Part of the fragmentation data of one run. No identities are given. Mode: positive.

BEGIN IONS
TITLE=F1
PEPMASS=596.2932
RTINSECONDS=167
86.0968 46
147.0465 81
147.1148 59
169.0444 48
193.0555 44
205.0929 52
205.1146 50
206.1194 57
215.0221 54
215.1343 78
248.0243 91
250.1945 63
272.0455 50
275.1523 100
294.0573 57
300.0387 48
306.7838 56
318.9049 46
355.9357 48
414.0490 78
427.0177 44
442.0832 50
465.0558 44
467.5557 52
468.5193 50
488.1190 52
490.3311 61
507.2208 44
510.3920 56
530.0931 57
530.2590 46
557.0416 57
586.2759 56
593.2869 70
594.0151 91
594.2917 57
END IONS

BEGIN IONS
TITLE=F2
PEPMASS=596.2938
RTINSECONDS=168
135.9605 13
144.0661 11
147.0495 26
161.9892 10
174.1147 16
178.0543 11
194.1179 12
204.1021 11
222.0096 8
225.1465 11
230.1364 9
282.9922 9
291.9452 11
332.1933 10
339.1279 9
384.2431 14
390.0662 15
400.8899 10
403.1125 21
446.1351 9
451.0002 9
459.0143 11
470.4371 9
471.3586 9
471.4050 10
476.0614 11
485.4263 14
497.5613 11
501.3141 12
514.2871 10
531.2670 8
532.5821 11
533.5059 12
535.6960 9
594.2022 11
596.2947 100
END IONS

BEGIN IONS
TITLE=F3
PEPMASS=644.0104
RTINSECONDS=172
128.1030 6
147.0422 6
178.0463 11
185.9532 7
209.9568 9
215.1439 6
233.1545 5
254.8662 5
255.1166 6
262.1262 6
273.0662 8
274.1067 7
304.9034 7
365.0272 5
382.2199 7
398.8536 9
412.4996 7
449.2163 5
457.1192 6
466.9117 5
480.7113 6
481.7777 6
496.9867 5
502.0673 7
521.9578 7
548.3792 8
558.9661 7
573.0078 7
595.0138 6
602.0040 8
611.0613 5
625.0809 5
630.9931 5
641.0211 18
642.4898 7
644.0081 100
END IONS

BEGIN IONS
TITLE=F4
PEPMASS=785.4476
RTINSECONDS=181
143.0581 10
162.0573 7
166.0619 8
171.0446 12
179.0273 7
183.1490 14
210.1218 8
215.1432 8
248.0219 7
280.1695 8
316.0071 9
332.0300 12
359.0864 9
388.1174 8
393.1826 8
405.2296 10
421.6665 10
509.1475 8
511.0168 9
512.3232 8
518.3215 11
523.2544 8
546.0121 11
578.3315 8
597.6421 8
622.0356 12
627.4075 10
645.1603 8
698.3647 8
701.4243 14
703.1378 10
712.3861 8
719.2194 11
782.2728 9
783.8533 8
785.4470 100
END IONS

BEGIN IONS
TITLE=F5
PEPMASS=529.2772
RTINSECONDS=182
99.9887 9
147.0439 27
162.0551 6
180.1042 12
187.0824 9
201.0505 8
204.1020 20
218.1139 12
219.1234 9
257.1678 9
268.0453 7
275.1804 17
285.1022 7
286.0849 6
289.0568 7
296.9966 6
301.1282 7
309.0593 8
319.0347 7
324.0955 9
326.2425 12
378.9809 9
397.1393 8
409.1948 7
420.9383 7
421.2041 24
422.2318 7
434.9875 7
473.1695 9
484.0134 7
484.5127 10
489.0930 10
490.1005 7
491.6631 7
519.2927 11
529.2839 100
END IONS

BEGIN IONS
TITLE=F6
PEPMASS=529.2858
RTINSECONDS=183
127.0378 7
147.0092 8
147.0433 65
148.0482 7
156.0626 7
162.0558 10
190.0500 8
203.7948 8
204.1014 38
206.1087 7
218.1159 13
264.9957 10
275.1755 10
323.1104 17
330.0013 7
353.1931 8
356.1400 8
357.0709 7
376.0981 13
379.0649 11
414.1179 9
414.4770 13
419.5169 8
421.1802 15
431.7531 12
446.3610 8
461.2685 10
462.5039 8
465.0753 9
466.6504 8
491.0040 8
498.2494 10
509.6994 9
511.2571 8
525.7769 9
529.2877 100
END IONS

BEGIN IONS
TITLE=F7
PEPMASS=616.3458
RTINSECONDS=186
170.9765 37
204.9735 25
212.9159 43
225.9280 23
225.9667 27
226.1214 24
232.9186 30
241.9503 22
243.9350 51
245.9373 80
246.9205 45
247.9310 39
248.9160 37
252.9315 26
265.9518 24
267.9576 25
269.9363 62
274.9325 46
289.9426 55
290.9253 56
291.9367 29
331.9555 42
332.9372 26
348.3285 25
349.9723 34
373.9648 32
391.9784 35
393.9724 48
440.2518 31
455.9828 70
475.9913 30
477.9915 65
519.7175 24
540.0118 100
543.1190 31
558.0208 60
END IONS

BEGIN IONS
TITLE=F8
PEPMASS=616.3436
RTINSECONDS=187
126.1459 24
164.9605 23
203.9881 21
204.9767 35
208.9266 38
210.9160 21
212.9155 35
215.1358 21
243.9434 61
244.9210 22
245.9350 43
246.9212 51
247.9330 66
248.9164 52
254.9324 34
267.9450 50
268.9291 41
269.9381 59
274.9325 35
285.9496 38
287.9469 100
289.9474 84
290.9235 50
331.9456 33
349.9723 22
351.9601 33
352.9461 57
393.9742 84
395.9669 26
413.9699 43
415.9650 33
435.9884 22
455.9902 36
472.0670 21
540.0027 54
558.0118 22
END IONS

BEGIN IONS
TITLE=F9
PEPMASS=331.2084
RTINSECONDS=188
84.9582 4
86.0326 6
107.0599 5
149.0579 18
163.1139 7
179.0241 6
191.0202 6
192.0256 4
208.8811 5
217.0689 5
224.9979 6
226.1164 4
253.0762 4
262.9375 4
280.9369 6
284.8940 7
285.1352 4
298.2694 4
300.8980 4
308.1858 4
314.0702 4
329.1625 6
331.2107 100
END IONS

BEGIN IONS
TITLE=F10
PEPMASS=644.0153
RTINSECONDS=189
84.0508 6
117.0527 6
119.0866 10
135.0447 8
160.0491 7
184.0629 6
201.0372 5
206.9391 8
226.1104 7
285.1242 5
335.3935 7
347.0532 6
394.2200 6
407.0237 6
418.7740 10
440.1022 7
452.0554 6
456.8358 9
468.1301 8
468.6595 7
476.1134 10
477.3683 6
485.0334 6
489.1188 9
500.7805 6
517.5251 6
530.8635 7
545.7620 6
547.1265 6
558.4978 6
588.7128 7
593.3121 9
602.0200 11
605.0364 5
641.0093 19
644.0115 100
END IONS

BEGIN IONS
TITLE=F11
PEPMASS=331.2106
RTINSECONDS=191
83.0809 6
97.0250 10
136.0780 6
137.0826 10
149.0698 8
150.0863 6
172.0787 5
180.1009 10
183.0643 8
191.1188 8
196.0110 6
197.0831 6
209.0328 5
209.1013 20
210.1022 6
222.0906 6
238.0858 7
246.8495 10
252.9710 6
255.1047 6
256.9083 8
270.2781 8
283.1581 7
287.0977 9
294.0862 12
295.1033 7
301.1147 6
313.1305 7
313.1548 10
319.1270 13
325.0299 7
329.1858 5
331.2113 100
END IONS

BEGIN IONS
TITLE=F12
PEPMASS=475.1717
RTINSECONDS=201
172.0780 3
181.0748 5
198.1146 3
211.1212 3
222.0928 2
223.9187 2
225.1077 3
226.1075 5
239.0825 2
239.1175 3
253.1224 3
256.1224 4
257.1229 2
271.1455 7
272.1510 2
284.1179 3
299.1387 100
300.1440 21
301.1457 6
326.0692 2
331.2207 2
332.0125 2
339.2255 2
371.0413 2
388.1829 2
429.8411 2
462.8705 2
475.1722 64
END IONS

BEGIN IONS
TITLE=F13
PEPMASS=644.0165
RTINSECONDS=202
166.1120 12
168.9110 10
179.0412 8
183.1134 7
200.1554 9
205.0105 7
222.0978 8
235.9540 7
247.0441 7
262.0631 8
274.1286 8
277.2008 7
330.1615 8
336.8455 10
357.0821 11
372.0764 9
377.0781 8
386.0915 7
387.4683 8
393.4249 9
394.9287 9
408.4313 9
438.9271 9
446.2776 8
499.5060 9
500.1711 9
507.1162 11
528.3062 8
545.5893 8
568.0276 7
583.0447 9
602.0310 13
626.2517 8
641.0198 24
642.3628 11
644.0093 100
END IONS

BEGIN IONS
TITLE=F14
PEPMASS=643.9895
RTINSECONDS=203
93.0673 78
175.1068 56
199.0410 51
214.9566 100
233.1485 51
258.0611 54
266.1144 61
276.9576 56
286.0482 68
289.0245 59
292.0667 85
299.1392 59
311.1476 83
354.0945 98
369.2147 90
377.0970 59
398.3136 68
400.4077 83
403.4460 54
411.0898 61
424.2574 51
437.1681 76
441.1500 51
471.0935 66
473.9020 76
482.0455 68
493.6936 61
500.2260 78
543.8190 85
545.2159 51
602.0159 88
618.4551 66
626.3506 54
637.9758 56
641.5062 90
641.6948 88
END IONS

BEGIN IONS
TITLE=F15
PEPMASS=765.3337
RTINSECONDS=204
146.0595 24
174.0477 12
191.1080 8
215.1397 11
225.1331 8
237.1024 13
281.0378 11
307.0772 8
334.9512 9
343.1722 32
362.9558 13
424.9383 8
466.2268 13
485.1764 10
499.7234 10
503.2369 9
518.0305 11
519.1971 100
520.2054 27
521.1972 18
532.6083 9
544.3312 11
602.0385 11
638.6169 9
641.2193 12
642.2764 13
685.7307 9
698.4625 9
705.9656 9
715.5319 10
717.7930 11
722.7783 13
723.9877 11
747.3243 9
763.3422 13
765.3275 43
END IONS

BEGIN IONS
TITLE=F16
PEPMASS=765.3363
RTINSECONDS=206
164.0767 15
193.0703 6
207.0677 6
225.1329 8
228.0836 6
291.1625 8
313.2787 6
343.1672 53
344.1649 12
345.0149 6
353.9608 7
383.9415 8
415.0199 7
458.0273 8
464.2116 10
469.0670 6
491.5420 8
519.1998 100
520.1984 50
525.1360 9
567.0607 7
570.8145 8
574.2777 10
587.3254 10
589.3312 10
643.2742 8
649.8677 6
653.3660 7
659.8815 9
667.1658 7
675.2389 6
701.8854 7
763.2977 11
763.3321 9
763.3852 8
765.3367 42
END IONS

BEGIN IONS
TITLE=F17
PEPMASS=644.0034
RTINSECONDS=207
121.0833 12
158.9382 7
177.0909 11
182.9911 9
199.0762 11
227.1509 8
273.2252 8
292.9173 7
295.0463 8
300.1272 7
325.0345 9
392.1105 7
406.0286 10
411.0344 7
435.1794 8
441.8714 7
449.1300 12
464.1322 7
467.7354 12
469.1747 8
475.1193 11
502.3724 13
509.9957 7
524.2457 7
532.0369 9
533.2171 7
546.4370 9
553.7749 11
558.4150 8
572.7137 14
601.3437 14
637.8509 8
641.0109 16
641.3328 16
641.5128 7
644.0098 100
END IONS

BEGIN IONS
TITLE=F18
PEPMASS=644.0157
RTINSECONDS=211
159.1208 14
169.1040 8
197.0772 8
240.0524 7
253.1662 7
266.0266 9
285.0642 7
291.0578 7
298.9295 7
321.2310 7
336.9252 9
348.9745 7
369.1460 10
371.9784 11
393.9919 8
397.0649 9
411.9072 7
413.9500 14
419.0540 7
423.0558 7
451.5036 7
522.9678 8
538.7476 8
557.6001 8
577.1310 7
580.7741 7
582.0562 7
582.7836 8
597.7707 8
600.9854 7
602.0030 7
618.2522 8
629.1451 7
641.8293 8
642.3100 8
644.0142 100
END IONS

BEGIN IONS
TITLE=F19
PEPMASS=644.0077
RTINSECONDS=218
126.0567 9
145.0235 10
175.0402 9
178.0598 10
212.1416 10
246.9056 9
262.0775 8
290.9904 8
316.1718 11
319.0569 10
319.1720 9
345.1113 9
370.2107 9
408.6768 10
411.9218 11
446.1546 9
462.0968 8
466.3468 17
474.9022 9
485.1667 13
502.6827 9
507.0665 10
523.0964 12
554.9444 9
577.4692 8
578.9688 8
579.5458 12
581.1249 9
582.1821 9
582.9258 9
595.3928 9
602.0178 12
602.5400 9
640.9915 8
642.3077 14
644.0113 100
END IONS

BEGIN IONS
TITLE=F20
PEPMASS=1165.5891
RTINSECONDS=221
183.1454 10
207.0691 13
217.1370 28
227.0925 7
233.1259 15
245.1302 14
262.1256 11
294.1947 9
318.1531 7
326.1596 7
344.1953 13
386.1734 7
445.2416 6
473.2363 26
483.2254 20
484.2367 8
604.1475 6
635.3846 6
683.2634 8
683.3795 18
684.3876 10
704.6477 6
747.7080 8
753.9865 8
807.7009 6
823.4045 6
887.1710 6
915.1811 7
923.5195 9
956.4393 7
974.2903 6
974.8860 6
1000.5146 10
1087.9564 9
1104.9452 8
1165.5959 100
END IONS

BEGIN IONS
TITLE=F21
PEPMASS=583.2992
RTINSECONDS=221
85.9008 11
86.0968 9
136.0744 12
144.9413 9
147.0403 8
166.0872 14
177.0313 8
204.1247 12
220.1558 9
224.9788 8
229.1266 11
229.1572 14
245.0927 8
245.1299 21
292.1991 9
301.1752 10
307.1650 16
316.2086 9
331.1879 13
341.1772 8
343.1644 100
344.1702 30
353.1419 10
366.2020 8
383.1562 8
389.1369 9
390.7231 9
391.6974 11
453.5554 8
481.0756 11
483.2220 41
484.2297 10
500.7595 11
500.8066 9
546.4718 8
570.2932 13
END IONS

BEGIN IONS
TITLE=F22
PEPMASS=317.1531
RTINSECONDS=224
105.0156 6
134.0127 6
149.0620 43
153.0493 7
167.0693 7
195.0733 8
197.1177 7
198.0960 7
199.0877 6
199.1264 6
212.1081 15
225.0500 7
225.1080 6
226.0885 7
230.2171 7
240.0323 9
242.0799 6
243.1126 9
250.9313 7
252.1206 8
257.0885 8
261.0369 6
261.1262 8
270.1149 6
271.1448 10
272.1074 8
272.1511 6
273.1171 8
273.9824 8
285.1233 9
287.1404 18
293.9677 8
295.0841 6
299.1381 100
300.1437 30
315.1275 9
END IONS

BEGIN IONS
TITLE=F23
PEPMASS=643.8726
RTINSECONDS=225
143.1151 70
150.9370 48
195.1136 70
215.1423 96
223.1470 52
251.1495 100
256.1469 48
274.9323 61
287.0999 48
314.0610 59
328.2350 72
340.0646 52
357.1854 63
361.7747 48
361.9334 59
374.1034 61
375.7892 74
380.1668 54
390.2200 57
405.7373 61
434.1813 52
445.6758 59
445.9999 61
469.1765 57
504.2247 59
522.6464 91
530.0059 76
531.1617 74
536.2829 50
570.6281 61
570.8402 91
575.5441 57
591.7245 50
600.1104 52
618.1565 54
633.5027 52
END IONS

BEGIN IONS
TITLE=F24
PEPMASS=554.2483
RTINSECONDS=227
159.1158 5
160.9590 10
177.0549 5
197.1044 6
211.1134 5
224.0299 7
258.1561 5
275.1325 5
320.1368 5
345.1765 5
351.1219 7
367.2043 6
377.7835 5
380.3901 6
384.8534 5
425.1270 6
426.3965 7
440.0536 5
468.0875 8
468.9883 6
476.0197 5
480.8305 6
488.0674 5
489.4090 6
495.8334 7
499.1764 5
500.2148 14
502.2102 8
515.7141 7
518.2203 13
535.2001 7
536.2394 16
538.2388 9
552.2421 8
552.4465 6
554.2441 100
END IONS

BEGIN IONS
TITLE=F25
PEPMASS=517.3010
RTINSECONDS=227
126.0228 14
143.0859 12
147.1185 7
148.1192 5
170.1081 7
171.0794 7
187.0790 6
205.0008 6
208.0683 7
210.1407 8
213.1640 16
215.1837 5
227.1398 9
227.1807 13
228.1472 8
296.2625 7
302.1297 5
320.2442 7
337.2514 42
338.2599 8
349.0201 5
350.2430 5
446.1233 5
451.1815 5
462.1110 6
462.2658 100
463.2708 36
464.2748 14
480.2776 33
480.9520 5
481.2839 21
491.2982 5
498.2843 9
499.2359 7
502.7384 5
508.0842 6
END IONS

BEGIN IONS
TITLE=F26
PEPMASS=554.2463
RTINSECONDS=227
209.1059 5
217.0519 6
217.1382 6
224.9422 6
235.0393 6
284.0460 6
287.0484 10
327.2592 7
334.9977 5
348.0918 9
358.1036 6
377.0052 6
398.3524 7
411.0862 6
417.2235 6
440.5088 9
441.0590 6
450.0185 7
457.1548 9
470.6831 6
471.2930 6
479.7364 7
480.9837 6
496.3194 5
498.3903 7
500.2247 7
507.3289 5
510.9730 6
518.2280 12
519.2138 6
521.4901 9
534.8336 7
536.2285 20
537.8119 7
552.6292 9
554.2476 100
END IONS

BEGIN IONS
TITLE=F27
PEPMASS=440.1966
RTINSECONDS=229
117.0382 8
141.9864 9
145.0258 65
167.0771 8
177.0183 9
177.0546 100
178.0586 26
178.1473 11
179.0697 10
246.1282 10
248.9424 9
250.9067 11
254.8591 9
256.9021 8
257.1656 10
270.1120 9
283.1056 10
292.0215 11
302.1435 8
323.0911 19
325.6530 9
327.9761 12
339.8174 8
356.2223 17
357.2378 10
361.0318 10
363.1867 8
363.8920 9
367.1246 16
375.9325 9
377.3959 11
379.0160 11
380.9420 14
385.0799 10
404.0592 8
416.9772 12
END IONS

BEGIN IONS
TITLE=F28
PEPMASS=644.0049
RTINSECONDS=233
140.0650 7
154.0043 6
171.1226 7
177.0540 11
186.0618 6
193.9942 7
195.0204 6
201.0992 7
221.1606 8
252.0970 6
294.1047 10
299.1374 7
310.0553 7
357.1253 9
379.0249 7
379.2861 7
397.3115 11
398.3152 6
406.0444 7
406.1750 7
431.3133 6
433.3422 12
450.2552 9
456.3312 7
476.2185 8
498.2686 7
505.2056 8
514.8113 8
518.0154 6
538.2455 8
551.4703 6
552.0742 6
571.3386 6
582.5894 6
607.3366 6
644.0112 100
END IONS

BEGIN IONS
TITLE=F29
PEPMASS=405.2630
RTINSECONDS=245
97.0645 21
121.0650 9
125.0619 9
129.1022 8
133.0673 7
133.0998 8
144.0895 17
159.0870 20
162.1015 10
169.0453 8
180.0807 8
185.1280 8
190.9942 8
199.1450 10
209.1351 10
215.0988 9
227.1433 8
268.1772 14
273.9885 8
274.9405 8
284.0795 8
285.0689 8
293.1757 8
311.1808 8
332.8067 9
339.1854 11
339.2201 25
342.3331 8
343.1791 9
348.0107 10
358.0246 8
369.2441 28
373.1227 8
375.7596 8
385.3104 8
405.2658 100
END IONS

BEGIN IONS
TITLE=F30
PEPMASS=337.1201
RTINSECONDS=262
134.1503 100
140.0637 53
177.0610 50
179.0260 47
197.1547 72
199.9997 89
206.9684 50
214.9119 61
243.0583 75
243.1723 83
259.3020 72
272.9206 50
274.8277 69
280.9772 53
288.1219 58
296.0850 47
310.9215 44
313.2090 78
314.0237 69
327.6907 53
331.2099 69
335.1703 44
END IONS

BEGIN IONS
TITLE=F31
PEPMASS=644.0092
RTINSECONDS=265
140.0664 8
147.0452 9
149.0087 10
177.1285 9
182.1139 8
195.0276 8
215.1792 10
226.8962 9
238.1060 8
255.0186 10
265.1559 8
289.0961 8
301.1091 10
305.0470 9
309.9692 11
312.8241 8
365.1445 8
373.7624 9
377.6509 9
386.8763 9
389.1005 12
426.9986 10
432.7720 9
508.0982 9
522.7470 13
526.2497 11
543.0069 8
569.1642 11
575.0937 10
593.6288 11
595.1407 9
606.0057 9
611.2302 8
619.2900 12
625.2120 13
644.0109 100
END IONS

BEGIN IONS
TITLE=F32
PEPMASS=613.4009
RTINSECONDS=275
85.0641 4
127.1112 15
135.1158 5
141.0163 8
143.0901 4
147.1205 5
161.1344 6
173.1383 6
187.1496 11
191.1812 5
201.1708 8
215.1774 10
219.1709 5
222.0761 4
222.1955 4
239.1821 5
247.1627 4
254.1898 7
255.2256 8
261.2219 4
286.1308 4
297.2504 6
311.2968 6
313.1555 9
337.0839 4
365.3214 19
383.3329 100
384.3380 23
385.3387 5
401.3432 17
402.3368 5
419.3539 9
541.3654 4
559.3688 8
573.2712 6
611.1354 4
END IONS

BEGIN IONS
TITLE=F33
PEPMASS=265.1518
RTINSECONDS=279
85.0246 20
109.0173 23
119.0861 14
124.0068 17
131.9990 17
149.0492 18
149.0855 16
161.1353 31
172.0091 15
177.1009 30
195.1363 17
204.0169 14
206.1315 15
207.1252 15
208.1071 18
223.0950 17
223.1487 14
226.1352 15
228.1299 15
235.0833 21
237.1439 17
240.9394 15
245.1299 25
246.7529 14
254.1432 100
END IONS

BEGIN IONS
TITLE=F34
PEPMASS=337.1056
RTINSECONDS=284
140.0050 4
151.1521 3
161.9928 4
171.0148 3
175.9777 6
179.0045 3
180.0817 3
208.0989 4
208.9850 4
235.1022 4
237.1172 3
245.0431 3
250.9268 4
255.2131 4
273.1949 4
281.0625 3
284.9406 3
312.7409 3
312.8346 2
313.2095 5
313.9249 3
315.0212 4
316.1430 3
318.2257 3
319.1367 4
319.2242 3
321.9638 3
327.1177 5
331.2123 6
335.0575 3
337.1036 100
END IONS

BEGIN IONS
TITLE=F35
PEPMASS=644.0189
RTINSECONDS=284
217.0435 10
232.0216 7
239.1217 7
244.0609 8
266.9585 7
271.0365 7
274.1247 7
320.9190 8
337.2056 8
361.0616 7
418.1583 8
457.1828 7
469.2619 7
472.9804 9
496.2308 7
509.7184 8
527.7141 8
535.0560 7
542.1315 7
550.0688 9
551.1812 10
551.6638 8
558.9793 7
560.6025 8
576.5623 8
581.9862 7
582.9248 7
584.0480 7
595.4619 11
595.7511 8
606.2687 9
618.0016 9
626.0092 10
641.0232 8
641.4012 9
644.0132 100
END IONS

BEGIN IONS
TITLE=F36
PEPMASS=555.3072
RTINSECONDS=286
122.1055 6
133.0994 7
140.0674 5
150.0442 5
154.9316 6
161.1400 5
182.1199 6
183.0652 6
266.1818 6
273.0884 6
274.1080 7
281.0117 7
281.7821 7
290.9764 6
302.1092 5
304.1850 6
331.0920 6
331.1896 5
363.0279 5
384.1028 6
395.7065 6
397.9849 9
438.4710 8
438.6691 5
450.8013 7
451.2014 6
496.1073 6
497.9963 6
502.4010 8
504.7437 8
511.5126 6
519.5929 7
525.6603 6
553.0217 11
553.3010 22
555.3058 100
END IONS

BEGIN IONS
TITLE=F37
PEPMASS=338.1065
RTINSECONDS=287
85.0289 55
137.0058 38
147.0789 48
169.0311 60
170.1073 50
172.0590 67
198.1207 60
210.9006 50
244.1470 76
253.1004 74
266.9672 76
282.0649 52
284.1167 52
287.1591 62
290.0450 55
292.0974 52
294.9184 52
302.9954 60
321.2085 79
328.0695 57
330.1973 79
331.2122 100
333.1593 38
END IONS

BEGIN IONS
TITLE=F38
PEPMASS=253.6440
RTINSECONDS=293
87.0436 4
133.0405 5
133.0975 3
147.1175 2
163.0728 3
169.0842 4
175.1482 3
177.0921 6
182.1059 4
186.9865 3
187.1019 9
195.1155 3
196.1174 3
209.1428 3
215.1189 25
215.2758 7
217.0856 4
222.0764 2
223.1141 4
224.1244 100
227.1371 5
231.0130 4
232.8990 2
233.1307 42
235.8224 4
236.9412 4
239.0980 2
242.1395 5
END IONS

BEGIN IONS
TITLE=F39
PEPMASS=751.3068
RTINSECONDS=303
86.0969 6
145.0658 7
157.1033 7
177.0517 5
197.1406 7
208.9776 7
287.0147 6
299.1361 7
302.8988 5
321.9124 6
382.9341 5
411.9714 5
420.7084 6
437.1958 100
438.1964 25
439.2008 5
458.1545 8
479.0312 6
479.3424 6
489.0349 5
531.1311 5
598.8953 5
611.5721 6
627.0109 6
638.9429 6
651.4160 8
672.8665 10
679.0178 6
680.9612 9
689.4011 5
702.8358 8
712.3788 7
717.0114 6
720.3323 5
725.0320 5
743.7466 7
END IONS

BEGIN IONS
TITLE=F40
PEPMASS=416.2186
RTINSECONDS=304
119.0844 100
120.0853 5
121.0985 4
127.0618 3
129.0537 4
135.0804 22
136.0804 8
147.0645 3
172.9028 3
175.0640 5
179.9748 3
212.9989 4
217.1218 4
223.1588 3
238.9556 3
250.9720 5
279.2275 3
281.1564 5
297.1444 4
309.0953 4
327.2997 8
329.1155 4
330.8659 5
331.2107 6
332.1809 4
339.0765 4
352.9268 4
355.8372 3
358.1298 5
362.1834 3
369.0565 4
382.3227 4
386.1402 4
394.9723 4
397.2704 4
398.8496 4
END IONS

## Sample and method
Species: Homo sapiens
Instrument: impact
Extract: ethanol-water (9:1)
Clinical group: healthy
Method: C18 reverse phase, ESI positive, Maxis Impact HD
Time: day 12
Material: feces
Data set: Malawi Legume Study
